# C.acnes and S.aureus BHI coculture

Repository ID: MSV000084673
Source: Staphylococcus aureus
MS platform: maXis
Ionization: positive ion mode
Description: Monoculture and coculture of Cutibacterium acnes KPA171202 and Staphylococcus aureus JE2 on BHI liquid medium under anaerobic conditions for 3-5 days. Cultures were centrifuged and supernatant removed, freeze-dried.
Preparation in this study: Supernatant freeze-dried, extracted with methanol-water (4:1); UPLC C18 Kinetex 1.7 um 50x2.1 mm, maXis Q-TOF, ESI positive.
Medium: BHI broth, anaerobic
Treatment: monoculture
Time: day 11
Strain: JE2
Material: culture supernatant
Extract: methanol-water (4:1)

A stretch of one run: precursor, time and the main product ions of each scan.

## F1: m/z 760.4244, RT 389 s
115.0894/2 129.0684/2 147.0749/9 180.1008/2 211.1409/3 215.1358/3 226.1168/3 227.1078/5 229.1534/11 231.1141/2 244.1289/100 245.1295/16 265.1892/12 267.1365/2 283.1024/3 293.1856/39 294.1914/6 295.1877/2 321.1811/33 322.1826/7 342.1787/3 344.1797/3 406.1942/3 418.2343/18 419.2357/4 489.2976/4 517.2996/7 518.3027/4

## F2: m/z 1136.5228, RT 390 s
214.1183/6 284.1227/18 344.1837/6 369.2155/9 397.2060/53 398.2074/8 496.2787/39 497.2379/6 527.2061/6 593.2905/6 610.3188/34 611.3197/11 625.3202/13 640.2969/10 694.3359/6 709.3900/36 710.3894/16 807.4310/6 825.4351/57 826.4387/31 827.4388/9 838.4320/9 923.4102/88 924.4144/42 925.4218/10 1038.5385/15 1039.5494/13 1136.5244/100

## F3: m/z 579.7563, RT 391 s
120.9646/7 127.0879/11 130.0484/6 141.1020/14 169.0931/12 186.1225/100 187.1214/11 199.1073/8 201.1237/11 208.1046/7 214.1199/16 215.1243/7 217.0851/10 225.1236/6 229.1168/9 229.1554/18 230.1090/5 244.1241/7 261.1219/5 280.1276/7 284.1228/22 306.1800/6 312.1556/10 342.1879/6 352.1576/5 369.2115/7 397.2068/12 496.2870/6

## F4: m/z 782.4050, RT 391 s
129.0613/7 148.0586/6 155.0836/7 167.0820/8 183.1475/8 196.0877/6 212.1010/6 213.0891/7 227.1068/8 229.1526/20 230.1115/13 231.1059/9 244.1310/15 245.1201/8 258.1404/6 261.1529/6 279.1796/6 306.1857/6 342.1245/6 343.1450/6 344.1582/6 427.1226/6 442.1933/6 511.2806/6 654.3490/16 655.3378/7 737.3782/7 782.4062/100

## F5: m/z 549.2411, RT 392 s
101.0712/9 155.0786/6 167.0813/8 181.0966/7 195.0745/7 213.0871/17 225.0842/10 227.0631/6 229.1535/100 230.1108/12 230.1547/10 240.0950/11 241.0822/18 244.0912/23 244.1278/19 245.1107/9 258.1068/10 337.2217/7 351.1249/6 355.1256/16 356.1182/7 369.1391/17 373.1325/12 403.1331/7 438.1521/8 483.1805/6 484.1680/6 501.1870/10

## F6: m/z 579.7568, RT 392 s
115.0877/5 116.0714/6 127.0849/7 141.1009/17 148.0573/5 169.0971/14 186.1232/100 187.1236/20 193.0918/5 201.1200/12 208.1027/9 211.1425/5 214.1204/8 215.1363/7 229.1548/11 236.0998/5 239.1389/4 244.1322/5 261.1323/6 272.1597/5 284.1227/17 285.1287/5 312.1554/7 313.1535/4 330.1666/5 397.2094/13 496.2764/5 564.2941/5

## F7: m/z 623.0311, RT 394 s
183.1473/4 229.1542/5 269.9370/4 273.1350/6 274.9318/4 287.9472/5 289.9420/6 290.9286/5 301.1300/4 329.9568/4 331.9550/10 351.9610/7 353.9567/4 393.9717/17 413.9769/12 415.9722/15 455.9886/16 457.9854/6 475.9939/20 477.9879/38 478.9938/5 540.0049/88 541.0070/12 558.0165/33 559.0157/4 623.0312/100

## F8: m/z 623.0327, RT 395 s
183.1477/5 229.1547/6 245.9368/4 269.9356/5 273.1349/5 287.9479/4 289.9427/6 290.9277/4 329.9575/4 331.9536/11 349.9632/3 351.9579/7 353.9537/5 373.9610/5 393.9711/23 395.9654/5 413.9770/14 415.9715/16 455.9856/20 457.9861/6 475.9944/21 477.9882/39 478.9876/5 494.0019/4 540.0063/100 541.0090/12 558.0155/33 623.0318/92

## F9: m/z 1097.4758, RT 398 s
229.1558/19 230.1153/23 337.2231/43 338.2247/5 339.2010/5 357.2091/12 359.1579/11 365.2183/80 366.2228/12 369.1409/10 372.1485/8 440.2496/9 484.1631/6 486.2532/6 501.1887/14 506.2287/8 577.2919/5 594.3237/100 595.3259/26 612.2246/25 613.2271/9 614.2299/6 724.2463/7 741.2675/21 742.2675/7 869.3265/19 870.3211/5 870.4330/5

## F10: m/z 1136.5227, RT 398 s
214.1180/5 284.1233/22 369.2151/7 397.2071/44 398.2087/6 496.2780/37 497.2413/9 497.2766/8 527.2106/7 610.3210/31 611.3258/13 625.3188/19 640.2966/11 681.3914/5 694.3408/7 709.3878/27 710.3847/13 825.4370/64 826.4357/26 827.4379/8 838.4270/10 839.4385/5 923.4114/100 924.4119/43 925.4176/13 1038.5465/24 1039.5498/13 1136.5226/89

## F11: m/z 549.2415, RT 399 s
101.0705/6 147.0739/5 155.0820/8 183.1479/15 198.0872/6 213.0855/17 216.0998/5 225.0847/11 229.1543/100 230.1149/34 230.1550/9 240.0984/7 241.0807/28 244.0906/23 252.1337/7 258.1083/14 327.1294/5 337.2227/17 351.1282/6 355.1227/11 356.1202/5 359.1598/10 365.2155/8 369.1406/15 373.1335/6 466.1548/5 484.1722/8 501.1947/11

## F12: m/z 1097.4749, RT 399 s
229.1543/31 230.1140/27 244.0961/10 244.1270/9 337.2224/48 339.2015/9 340.1947/11 357.2108/20 359.1591/9 365.2180/70 366.2213/19 369.1403/17 373.1357/13 484.1672/10 486.2534/10 501.1946/31 506.2316/9 594.3243/100 595.3221/31 611.2427/10 612.2299/37 613.2313/10 629.2562/14 741.2698/38 742.2620/11 758.2987/10 869.3290/28 870.3292/11

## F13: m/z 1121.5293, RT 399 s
215.1402/9 230.1141/7 337.2213/9 341.1061/4 344.1901/10 345.1813/5 365.2175/13 366.2194/9 440.2499/9 472.2364/5 478.0995/10 583.3241/20 594.3248/18 595.3239/16 596.3228/5 608.2882/5 613.2286/5 636.2893/6 779.3684/5 781.4731/9 870.3259/7 923.4144/5 926.5067/7 927.4869/5 1104.4901/12 1105.5024/7 1119.4589/33 1121.5287/100

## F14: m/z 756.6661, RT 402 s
176.0381/43 187.1410/12 200.1043/14 201.1227/15 219.0796/12 227.1037/16 229.1173/10 229.1552/22 230.1145/14 236.1354/11 244.0939/13 244.1315/12 247.0739/25 264.1013/18 267.1333/17 342.2040/7 344.1811/100 345.1761/17 357.1245/15 357.1753/9 375.1271/11 383.2239/10 414.2077/7 472.1506/13 473.1419/9 490.1606/34 588.3038/12 603.2388/10

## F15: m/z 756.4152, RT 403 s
129.1014/11 176.0376/35 199.1791/10 200.1018/10 201.1221/24 219.0808/16 227.1012/17 229.1183/28 229.1539/20 244.0929/18 244.1300/25 245.1170/9 247.0748/26 264.1026/22 267.1347/20 284.1607/11 286.1380/9 315.1293/11 344.1809/100 345.1842/16 375.1340/18 426.1617/10 472.1482/11 473.1300/9 490.1601/27 491.1706/10 603.2465/11 622.0262/13

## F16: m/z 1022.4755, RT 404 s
152.0572/10 229.1547/21 244.1284/11 245.1114/22 274.0943/10 284.1266/25 312.1622/11 340.1635/11 344.1843/14 383.1905/38 397.2091/26 428.1362/15 468.2849/16 478.0954/14 496.2731/62 497.2686/13 567.3597/12 583.3282/13 595.3445/50 596.3433/14 625.3180/13 640.2954/11 724.3840/16 793.3947/12 827.4402/11 924.5029/69 925.5064/32 1022.4894/100

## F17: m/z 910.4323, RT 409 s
203.1004/3 215.1404/3 217.1225/2 229.1134/2 229.1554/4 230.1125/3 230.1596/1 244.1286/4 245.1128/3 286.1777/2 331.1648/2 334.1389/2 344.1798/3 383.2340/3 384.2283/2 428.2062/2 431.2192/1 440.2531/2 498.2201/1 583.3235/2 611.3073/2 638.3494/2 649.3243/2 734.3337/1 797.3492/9 798.3568/3 908.4499/2 910.4324/100

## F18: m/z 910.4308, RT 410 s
187.0734/3 189.0824/2 227.1051/2 229.1530/4 230.1156/5 230.1551/2 244.1244/3 245.1259/3 286.1784/2 307.0973/2 343.1902/2 344.1806/5 383.2371/3 384.2362/3 405.2169/3 406.2099/2 415.2084/2 428.2012/2 473.2815/2 478.0932/2 489.2336/2 612.2175/2 622.0622/2 638.3521/3 649.3320/3 797.3585/10 798.3462/4 910.4318/100

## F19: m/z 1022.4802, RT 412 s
197.1279/7 229.1530/10 230.1148/6 244.1299/13 245.1112/7 284.1222/21 369.2162/10 383.1929/26 397.2069/26 429.2356/9 468.2731/12 469.2836/9 496.2766/44 497.2768/16 527.2128/7 567.3516/6 595.3402/24 596.3428/7 625.3184/6 640.2895/7 673.3455/14 674.3596/10 724.3826/10 794.3972/8 825.4266/11 924.4977/33 925.5031/16 1022.4754/100

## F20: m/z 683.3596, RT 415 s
133.0614/3 136.0782/2 147.0771/3 184.1063/1 203.1025/1 213.0869/11 214.0946/1 229.1190/1 229.1551/5 230.1134/100 231.1141/12 231.1702/1 232.1196/3 242.0970/2 244.1330/3 245.1297/1 262.1063/1 310.1348/1 327.1941/4 329.1799/1 355.1832/9 356.1895/4 454.2500/1 455.2438/1 622.0309/5 680.2805/2 681.2380/1 681.2989/2

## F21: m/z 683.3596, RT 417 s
116.0716/1 133.0606/3 183.1117/1 213.0865/12 214.1050/2 229.1548/3 230.1131/100 231.1168/9 242.0987/2 244.1301/4 327.1912/4 329.1798/2 355.1871/12 356.1874/1 622.0283/4 680.2916/1

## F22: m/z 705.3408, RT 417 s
147.0738/7 155.0816/5 160.0929/6 171.0761/6 183.1491/12 203.1069/7 211.1438/10 215.1439/8 229.1598/11 230.1135/10 244.1293/15 245.1116/11 271.0980/6 286.0761/6 326.2113/6 334.1052/5 351.1571/10 375.2368/7 411.1804/6 447.2204/10 464.2479/29 590.3196/7 591.2930/24 616.3338/24 617.3358/11 688.3248/37 689.3237/14 705.3431/100

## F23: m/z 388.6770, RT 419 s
113.0704/4 136.0740/61 140.1387/4 141.0705/5 144.0633/4 149.0256/6 153.1002/4 155.0837/4 159.0743/17 185.0928/7 188.0713/7 188.1424/5 197.1281/65 198.1320/5 203.1022/100 204.1051/5 225.1235/17 233.1289/4 243.1332/5 245.1769/4 257.1182/4 261.1233/5 277.1512/5 340.1470/13 341.1494/4 342.1758/4 366.1675/6 383.1948/5

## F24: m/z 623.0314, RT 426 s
125.9904/4 289.9433/8 290.9286/5 291.9381/4 331.9537/9 333.9470/4 351.9587/9 353.9551/4 373.9650/4 393.9700/23 395.9665/4 413.9760/13 415.9720/15 455.9860/18 457.9825/5 475.9943/21 476.9942/3 477.9891/40 478.9858/4 540.0059/100 541.0084/12 558.0179/30 559.0176/4 623.0318/100

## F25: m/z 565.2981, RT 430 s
133.0630/7 169.0982/6 186.1195/11 187.1072/6 193.0970/51 194.0984/6 197.1329/6 213.0841/16 221.0908/20 226.1184/37 227.1016/9 229.1556/8 230.1137/100 231.1159/13 244.1314/5 259.0878/5 284.1227/16 312.1572/7 318.1426/8 339.2029/17 340.2017/7 344.1822/7 371.2009/5 397.2028/6 446.2001/16 468.2450/20 469.2492/8 559.2838/13

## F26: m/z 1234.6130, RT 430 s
203.1051/12 215.1403/7 216.1018/6 229.1552/6 230.1138/6 231.1622/6 244.1293/10 284.1213/6 307.1648/7 327.2122/6 339.2259/6 344.1749/18 354.1643/6 397.2001/6 398.2074/6 443.2612/6 456.1868/7 472.2234/7 583.3162/13 584.3132/6 594.3320/13 595.3267/18 686.3364/6 798.3290/10 871.3325/6 926.4865/6 1166.1732/6 1234.6115/100

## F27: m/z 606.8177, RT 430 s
102.0528/8 133.0608/10 136.0739/31 183.1503/15 213.0839/15 215.1369/7 217.1305/12 227.1014/12 229.1559/16 230.1128/100 231.1173/15 235.0972/8 241.1619/7 244.0906/9 244.1272/18 245.1265/19 252.1323/10 284.1238/9 326.1855/9 328.1899/7 337.2252/31 338.2216/10 365.2173/43 366.2196/9 387.2315/7 399.2010/13 496.2551/10 583.3095/9

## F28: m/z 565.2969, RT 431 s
102.0548/8 120.0790/10 155.0802/10 181.0989/8 186.1237/20 193.0971/96 198.1238/12 213.0867/14 221.0910/47 226.1159/29 227.1223/9 229.1506/9 230.1124/100 242.1566/8 244.1269/18 270.1496/7 284.1224/17 318.1449/7 335.1741/10 339.2054/8 342.1756/8 446.2016/12 451.2220/8 455.2786/7 468.2020/7 468.2458/29 469.2407/8 559.2819/9

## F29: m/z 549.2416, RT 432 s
118.0865/9 120.0806/8 130.0503/14 133.0535/6 145.0679/6 166.0820/6 183.1465/8 195.0757/7 212.1044/7 213.0926/10 223.0777/6 225.0929/6 229.1551/100 230.1550/8 241.0831/16 244.0925/14 245.1218/6 258.1094/11 267.1371/6 275.0736/6 339.0833/8 354.1553/7 355.1284/15 369.1399/23 369.1713/7 370.1379/6 373.1351/7 484.1665/8

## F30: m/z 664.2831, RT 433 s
116.0723/6 130.0478/6 136.0740/58 137.0793/7 183.1462/4 185.0832/5 195.1091/3 203.0694/3 203.1012/100 204.1080/16 218.1040/4 223.1073/5 226.1150/3 227.1048/6 229.1523/12 233.1241/4 241.0835/6 244.1308/8 245.1082/5 287.1122/3 299.1237/7 324.1117/4 340.1527/4 341.1486/4 373.1205/4 383.1596/4 410.1205/4 622.0224/6

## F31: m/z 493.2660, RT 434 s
99.0276/4 147.0780/4 166.0542/4 183.1520/3 188.0686/3 194.1171/74 195.1231/13 199.0761/4 199.1039/5 215.1361/7 217.1143/3 223.1443/100 224.1454/11 226.1178/6 227.0766/4 248.1332/4 251.1403/13 264.0854/4 269.1488/32 279.1369/36 280.1362/5 294.1414/3 310.1411/4 326.1295/4 348.1913/4 376.1886/4 407.0936/4 446.3403/7

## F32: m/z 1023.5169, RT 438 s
114.0571/5 229.1220/5 229.1556/9 230.1160/11 244.1283/6 245.1079/9 262.0955/4 284.1241/6 294.1927/4 315.1647/4 326.2161/6 341.1526/5 373.1872/4 376.2014/5 384.2307/6 397.2066/8 440.2552/6 496.2709/5 534.2109/5 555.3315/4 583.3286/6 584.3185/5 724.3903/5 827.4326/5 911.4403/9 1020.5332/5 1021.4578/4 1023.5163/100

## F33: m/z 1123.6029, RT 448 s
217.1288/9 227.1041/15 229.1165/9 295.1669/53 314.1861/20 342.1795/11 344.1840/75 345.1852/12 392.2157/53 393.2236/12 454.2264/20 455.2681/10 472.2422/33 473.2390/11 511.2908/41 512.2900/17 539.2859/100 540.2906/40 583.3198/46 584.3250/27 585.3301/13 624.3690/10 652.3704/91 653.3791/27 654.3726/10 780.4343/36 781.4351/19 927.4905/10

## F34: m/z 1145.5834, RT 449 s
216.1057/3 227.1038/3 229.1492/4 244.1276/7 256.0887/5 258.1080/4 261.1494/3 283.1333/4 284.1228/4 301.0489/3 344.1740/5 356.1096/3 392.2065/3 414.2066/3 472.2401/3 537.2258/4 540.1927/5 583.3249/5 598.2833/4 653.3651/3 696.2397/6 697.2314/3 726.2471/4 864.3530/5 894.3757/3 943.3571/4 1046.5060/4 1145.5830/100

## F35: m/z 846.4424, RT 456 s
112.0450/2 115.1137/2 119.0844/100 120.0905/9 129.0535/6 133.0628/5 135.0792/37 136.0833/5 147.0629/10 229.1553/5 244.1290/4 245.1108/3 261.1239/2 263.1281/2 279.1201/2 281.1379/37 282.1448/9 295.1216/2 324.1168/2 354.1600/2 397.2011/2 415.2113/92 416.2168/21 417.2152/3 432.2452/3 434.2253/2 437.1928/87 438.1943/6

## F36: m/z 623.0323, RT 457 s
269.9384/3 287.9463/4 289.9441/7 291.9388/5 331.9549/10 351.9604/9 352.9478/3 353.9558/5 373.9660/4 391.9751/4 393.9699/22 395.9674/4 413.9765/13 415.9727/11 455.9866/19 457.9816/6 475.9920/20 477.9894/38 478.9873/4 540.0049/100 541.0078/12 558.0158/31 559.0178/5 623.0311/94

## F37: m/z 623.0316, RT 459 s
245.9373/4 269.9356/4 287.9468/4 289.9441/8 290.9261/6 311.9478/4 329.9571/4 331.9526/13 333.9479/4 351.9591/10 353.9550/5 371.9710/3 373.9656/5 393.9704/26 411.9814/4 413.9767/17 415.9727/17 455.9859/23 457.9829/5 475.9942/29 477.9894/37 478.9880/5 540.0054/100 541.0097/12 558.0162/35 559.0197/5 623.0313/94

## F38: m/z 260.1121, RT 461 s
107.0876/5 115.0544/6 129.0518/3 130.0523/11 136.0668/5 140.0681/4 142.0699/12 145.0767/9 162.0553/3 169.0801/3 170.0601/100 171.0644/8 172.9868/4 188.0689/46 201.1136/3 205.1271/3 214.1419/9 216.0934/5 217.0865/3 223.1330/4 232.0609/5 241.1460/3 252.9557/4

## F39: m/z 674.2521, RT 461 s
130.0476/10 148.0570/9 157.0969/7 185.0916/52 203.1015/8 212.1030/7 215.1361/9 216.0921/7 226.1140/10 227.1023/6 229.1529/22 235.0942/27 244.1289/9 245.0750/11 245.1186/8 271.1544/7 295.1636/23 296.1686/6 314.1351/13 324.1938/7 332.1431/100 333.1512/29 343.1160/11 344.1879/8 368.2139/7 392.2175/6 473.2772/9 474.2766/10

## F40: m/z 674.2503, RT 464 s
157.1010/10 159.0874/5 167.0833/10 183.1106/5 185.0914/35 201.1252/5 215.1326/4 217.1295/5 226.1157/5 229.1525/22 235.0876/26 241.0861/4 244.1329/14 245.0747/7 245.1003/5 256.1291/5 284.1311/4 296.1270/8 296.1655/10 303.1067/5 314.1320/8 315.1222/4 332.1447/100 333.1538/17 379.1910/5 458.1833/4 473.2706/6 474.2727/7

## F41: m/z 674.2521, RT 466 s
157.0950/11 166.0838/5 180.0613/5 185.0899/24 186.0993/7 187.1089/6 195.1149/7 213.0892/9 216.0921/6 217.0842/7 218.1365/5 221.0962/5 235.0936/50 241.0800/10 246.9142/5 274.0960/6 282.0751/5 284.1408/5 293.1173/5 303.1643/5 314.1330/12 332.1440/100 333.1454/22 339.1468/5 348.1913/8 492.2236/6 586.2617/5 672.2375/7

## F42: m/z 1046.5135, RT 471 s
187.1075/5 227.1041/5 245.1068/5 275.1042/4 298.1579/4 326.1749/9 327.1857/5 350.1157/4 417.1870/4 440.1076/5 440.2556/4 455.2499/6 473.2695/4 476.2473/6 515.2623/5 519.1771/5 551.2491/7 555.3285/4 575.2166/4 583.3245/5 590.1332/5 596.1796/5 626.2670/5 638.2363/5 662.2707/5 721.2525/5 788.2034/5 1046.5231/100

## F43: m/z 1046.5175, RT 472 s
187.1012/3 221.1028/3 244.1283/4 312.0536/2 332.1566/2 341.0942/2 344.1872/3 369.1802/3 383.2339/3 437.1948/4 440.2588/3 453.1956/3 455.1752/3 455.2613/3 460.1149/2 478.1677/3 563.2422/3 583.3241/2 588.2075/3 589.2655/3 640.2661/3 696.2261/4 779.9136/2 802.3983/3 802.4614/5 849.4067/3 1044.4324/3 1046.5176/100

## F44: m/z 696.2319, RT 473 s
131.1113/7 134.1032/7 189.0830/8 201.1203/8 203.1098/7 205.1017/7 215.1343/18 229.1563/13 230.1153/7 231.1040/9 244.1335/11 245.1120/12 245.1302/12 273.1051/8 279.1340/9 313.0643/8 324.1576/12 349.2411/8 354.1238/8 453.1924/21 454.1900/16 480.1661/7 567.1916/34 568.2003/11 621.1044/8 622.0332/33 653.2806/8 696.2388/100

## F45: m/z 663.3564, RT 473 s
115.0886/5 118.0894/5 130.0455/5 160.0603/4 172.0801/6 182.0406/5 185.0919/5 195.1408/6 200.0697/5 213.0867/7 213.1544/5 214.1585/4 227.1160/4 244.1243/8 250.1132/6 268.1163/6 269.1467/5 327.0840/5 335.1994/4 339.1841/5 343.1767/5 346.1365/5 424.1079/7 485.1560/6 501.3048/7 536.2511/4 661.1823/4 663.3557/100

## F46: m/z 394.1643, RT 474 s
103.0558/18 107.0499/15 120.0798/11 155.0713/44 156.0811/70 167.0741/12 168.0799/37 169.0661/14 180.0791/14 181.0859/20 182.0977/18 185.0856/40 186.0910/17 246.1284/23 258.1256/60 259.1299/13 260.1401/23 270.1208/11 288.1351/65 292.1335/32 304.1323/100 305.1366/12 306.1436/13 316.1336/43 330.1451/25 332.1269/12 334.1448/41 346.1439/13

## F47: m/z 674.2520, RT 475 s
130.0521/5 147.0734/6 148.0614/8 157.0970/24 158.0936/6 169.0927/5 185.0903/25 216.0964/6 217.0815/6 229.1158/8 229.1553/6 235.0900/36 244.1253/7 247.1096/7 257.1491/5 258.1104/5 279.1407/6 284.1234/5 299.1068/5 313.1375/5 314.1337/14 328.1539/5 332.1452/100 333.1494/18 334.1285/6 440.1767/9 446.1592/5 458.2477/6

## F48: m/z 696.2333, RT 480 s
120.0680/6 187.1093/9 189.0902/6 203.1040/15 207.0737/7 229.1502/20 244.1227/6 245.1131/10 322.1462/10 324.1566/6 328.1555/9 337.1507/7 351.1628/7 354.1270/12 381.2085/7 382.1611/7 419.1829/6 433.1464/8 437.2029/8 453.1965/34 454.2019/11 455.9916/6 463.1791/7 521.1793/8 567.1906/18 568.1948/7 622.0303/20 696.2338/100

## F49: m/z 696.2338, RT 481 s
148.0745/9 157.0620/8 197.1329/7 199.0688/8 203.0983/16 204.1057/7 210.1073/7 216.0952/7 227.1044/9 229.1554/22 244.1333/7 300.1149/8 324.1468/16 325.1587/9 328.1523/10 329.0624/8 349.1598/7 397.1592/8 436.2062/9 437.1881/7 453.1998/40 521.1795/8 549.1846/7 567.1951/20 568.2005/9 622.0280/28 693.2837/9 696.2355/100

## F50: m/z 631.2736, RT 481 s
147.0786/10 159.0866/7 183.0935/9 183.1495/8 184.0734/25 185.0920/7 188.0715/11 197.1259/10 215.1391/6 227.1119/7 229.0959/100 230.1066/15 240.0952/7 241.0796/29 243.1311/8 244.1199/8 257.0823/10 258.1038/15 259.0959/8 262.1071/7 263.1069/7 263.1362/8 276.1179/9 304.0539/7 328.1620/13 372.1524/7 470.1972/9 485.2084/7

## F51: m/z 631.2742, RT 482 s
115.0880/8 120.0791/10 136.0732/9 140.9677/7 147.0763/10 183.1494/16 184.0757/10 188.0703/13 201.1205/6 211.0859/7 216.1025/7 227.1096/10 229.0963/100 229.1540/7 230.1027/24 241.0917/10 242.1177/7 244.1332/8 245.1302/10 258.1101/26 276.1115/10 279.1475/6 312.1938/8 324.0843/6 340.2025/8 380.1611/7 455.2606/7 486.2032/12
